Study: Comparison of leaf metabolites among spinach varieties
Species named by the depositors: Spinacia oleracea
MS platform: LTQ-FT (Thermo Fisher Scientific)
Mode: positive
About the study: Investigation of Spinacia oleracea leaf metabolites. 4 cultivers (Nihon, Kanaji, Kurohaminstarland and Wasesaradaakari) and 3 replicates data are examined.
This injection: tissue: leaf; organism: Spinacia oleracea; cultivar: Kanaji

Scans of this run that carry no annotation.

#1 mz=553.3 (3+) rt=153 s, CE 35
[
425.9   29;
451.5   26;
457.1   22;
473.7   14;
527.8   23;
533.4   14;
541.9   33;
575.5   37;
621.9   25;
631.7   39;
632.4   36;
676.3   22;
677.0   20;
690.4   100;
691.4   18;
701.6   26;
733.1   23;
747.1   23
]

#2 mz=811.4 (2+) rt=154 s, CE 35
[
665.8   7;
666.5   7;
680.1   52;
680.9   8;
722.6   14;
727.7   4;
736.6   100;
737.4   15;
787.8   7;
788.5   13;
793.2   7;
994.4   4;
1065.4   6;
1066.4   4;
1164.5   15;
1165.5   10;
1221.5   8;
1222.5   4
]

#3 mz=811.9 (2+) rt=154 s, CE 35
[
666.9   8;
680.1   24;
680.8   38;
681.5   11;
723.2   16;
728.7   7;
736.7   31;
737.4   100;
789.0   24;
793.7   8;
794.4   10;
1066.5   5;
1067.5   6;
1164.4   5;
1165.5   11;
1166.5   15;
1222.1   5;
1223.6   6
]

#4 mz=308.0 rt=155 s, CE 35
[
175.1   7;
180.2   2;
202.1   28;
208.1   7;
209.2   10;
223.1   2;
244.1   90;
245.1   11;
265.9   47;
280.0   100
]

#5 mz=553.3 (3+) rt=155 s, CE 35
[
425.9   23;
457.1   14;
468.1   17;
481.5   14;
533.3   12;
541.7   36;
542.3   12;
575.4   24;
621.8   15;
631.6   24;
632.3   15;
676.9   15;
681.7   12;
690.5   100;
691.5   12;
701.7   29;
733.5   20;
747.0   18
]

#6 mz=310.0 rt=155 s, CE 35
[
175.1   4;
177.1   5;
202.1   11;
204.1   18;
208.1   4;
209.2   6;
210.2   2;
211.1   4;
225.2   2;
240.0   3;
244.0   27;
245.0   7;
246.1   59;
247.1   8;
267.4   4;
268.1   46;
282.0   100
]

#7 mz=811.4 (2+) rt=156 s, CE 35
[
666.2   11;
679.8   12;
680.6   49;
722.9   17;
728.1   7;
736.3   18;
737.0   100;
788.5   24;
793.7   8;
994.4   4;
995.5   4;
1065.4   4;
1066.4   5;
1164.5   7;
1165.5   16;
1166.5   6;
1221.6   5;
1222.6   6
]

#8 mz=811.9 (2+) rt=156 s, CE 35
[
666.2   7;
666.9   15;
680.2   26;
680.9   50;
722.8   6;
723.5   14;
736.8   45;
737.5   100;
789.0   25;
793.8   7;
794.5   9;
1066.5   5;
1067.5   6;
1164.6   7;
1165.6   11;
1166.5   17;
1222.5   5;
1223.5   8
]

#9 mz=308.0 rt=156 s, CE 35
[
175.0   8;
180.1   4;
202.1   27;
208.1   7;
209.2   10;
223.1   3;
238.0   2;
244.1   81;
245.0   12;
265.9   51;
280.0   100
]

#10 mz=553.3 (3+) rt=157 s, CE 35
[
425.8   24;
451.5   25;
456.8   24;
481.3   25;
519.5   24;
533.3   26;
538.3   32;
541.8   75;
575.3   50;
621.9   35;
622.9   24;
632.0   71;
676.5   42;
681.9   32;
690.2   100;
690.9   77;
701.5   46;
733.1   24
]

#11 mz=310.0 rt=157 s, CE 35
[
175.1   4;
177.1   4;
202.0   10;
204.0   16;
208.1   5;
209.1   6;
210.2   2;
211.1   3;
225.0   3;
240.0   2;
244.1   26;
245.1   6;
246.1   54;
247.1   6;
268.0   51;
282.1   100
]

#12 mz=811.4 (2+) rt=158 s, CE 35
[
665.9   5;
666.7   17;
680.2   54;
680.9   17;
723.0   22;
727.8   4;
736.8   100;
737.5   33;
788.6   27;
789.4   4;
794.0   10;
1065.7   5;
1066.5   11;
1164.6   12;
1165.5   16;
1166.4   5;
1222.7   7;
1223.6   3
]

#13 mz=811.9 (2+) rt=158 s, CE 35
[
666.9   13;
680.2   26;
681.0   46;
722.8   7;
723.6   14;
736.6   25;
737.2   100;
737.9   16;
788.8   21;
789.4   6;
793.7   7;
794.5   8;
1066.5   6;
1067.5   6;
1164.5   6;
1165.6   13;
1166.6   14;
1223.5   7
]

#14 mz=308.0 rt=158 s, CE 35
[
175.1   9;
180.0   3;
202.1   27;
208.2   8;
209.1   10;
238.1   2;
244.0   86;
245.1   17;
266.0   49;
280.1   100
]

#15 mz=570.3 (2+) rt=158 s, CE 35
[
408.4   2;
482.8   5;
492.0   6;
505.8   5;
506.4   2;
539.5   6;
541.5   100;
548.6   2;
561.6   14
]

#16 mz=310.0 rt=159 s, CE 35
[
175.1   3;
177.2   5;
180.1   3;
202.0   12;
204.0   22;
208.1   4;
209.1   5;
210.1   4;
211.2   3;
240.1   4;
244.1   29;
245.1   10;
246.1   62;
247.1   9;
267.9   52;
281.2   8;
282.0   100
]

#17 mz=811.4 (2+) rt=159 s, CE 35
[
666.2   15;
667.0   5;
680.2   41;
681.0   14;
722.5   4;
723.1   13;
727.7   4;
728.4   6;
736.8   100;
737.5   22;
788.5   17;
793.5   7;
1066.5   9;
1164.7   8;
1165.6   18;
1166.6   6;
1221.6   5;
1222.5   9
]

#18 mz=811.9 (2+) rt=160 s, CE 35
[
666.3   11;
667.0   9;
679.9   9;
680.7   54;
681.4   12;
723.3   12;
724.0   5;
728.6   5;
736.7   53;
737.5   100;
788.8   25;
794.0   13;
1066.5   6;
1067.5   6;
1164.5   6;
1165.5   13;
1166.5   17;
1223.5   8
]

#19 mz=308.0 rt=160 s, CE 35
[
175.1   8;
180.1   5;
202.1   29;
208.2   7;
209.2   8;
216.2   3;
238.0   3;
244.1   89;
245.1   13;
266.0   51;
280.0   100
]

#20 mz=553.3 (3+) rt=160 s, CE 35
[
425.7   28;
451.8   28;
460.7   27;
468.0   36;
481.2   29;
533.6   37;
538.5   36;
541.5   75;
542.2   28;
575.2   54;
622.1   59;
632.0   94;
676.5   56;
682.1   42;
690.5   100;
691.2   36;
701.4   64;
733.1   30
]

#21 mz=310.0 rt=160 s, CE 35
[
175.1   3;
177.0   5;
180.2   2;
202.0   11;
204.0   20;
208.1   6;
209.1   7;
210.1   3;
211.2   4;
225.0   2;
240.0   3;
244.1   31;
245.2   8;
246.1   62;
247.2   8;
268.0   59;
282.0   100
]

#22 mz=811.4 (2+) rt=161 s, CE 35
[
666.2   16;
680.4   73;
722.7   16;
723.4   6;
728.0   6;
736.8   100;
737.4   29;
788.4   26;
793.3   10;
794.1   8;
995.3   5;
1065.4   5;
1066.5   10;
1164.5   12;
1165.5   21;
1166.5   5;
1221.8   5;
1222.7   8
]

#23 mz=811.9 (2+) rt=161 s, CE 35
[
666.2   9;
667.0   17;
680.2   31;
680.9   51;
723.3   20;
728.2   7;
736.8   59;
737.5   100;
788.8   27;
789.5   4;
794.2   15;
1066.5   6;
1067.5   7;
1164.5   7;
1165.5   13;
1166.5   19;
1222.6   6;
1223.5   9
]

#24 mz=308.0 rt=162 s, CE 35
[
175.2   7;
180.2   3;
202.0   26;
208.0   8;
209.2   9;
216.1   2;
223.0   2;
238.0   3;
244.1   84;
245.2   9;
266.0   49;
280.0   100
]

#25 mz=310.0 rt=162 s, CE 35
[
175.1   3;
177.2   5;
202.1   11;
204.0   22;
208.1   6;
209.2   7;
210.2   3;
225.0   2;
240.1   3;
244.0   33;
245.2   8;
246.0   60;
247.2   6;
267.9   59;
282.0   100
]

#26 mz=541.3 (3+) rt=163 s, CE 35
[
491.3   12;
497.7   4;
509.7   9;
525.7   5;
582.9   2;
679.8   5;
680.5   2;
736.6   100
]

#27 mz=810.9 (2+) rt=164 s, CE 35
[
665.8   7;
666.5   8;
679.8   30;
680.4   22;
722.3   8;
723.1   5;
727.6   5;
736.6   100;
787.7   9;
788.4   7;
793.1   9;
994.4   4;
1065.4   7;
1066.5   3;
1164.5   17;
1165.5   7;
1221.5   7;
1222.5   5
]

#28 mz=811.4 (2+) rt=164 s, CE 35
[
666.1   11;
680.2   47;
681.0   16;
723.0   16;
727.8   3;
736.8   100;
737.6   32;
788.6   21;
793.7   13;
801.9   3;
1065.6   4;
1066.5   7;
1164.6   7;
1165.5   19;
1166.5   6;
1221.5   4;
1222.6   10;
1223.5   3
]

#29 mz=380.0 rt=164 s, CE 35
[
311.9   100
]

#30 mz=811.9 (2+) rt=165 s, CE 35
[
665.8   6;
666.7   14;
680.1   25;
680.8   48;
722.7   5;
723.3   6;
724.1   6;
736.6   35;
737.5   100;
788.8   22;
789.4   7;
794.2   11;
802.5   6;
1066.5   6;
1165.5   13;
1166.5   13;
1222.5   5;
1223.6   8
]
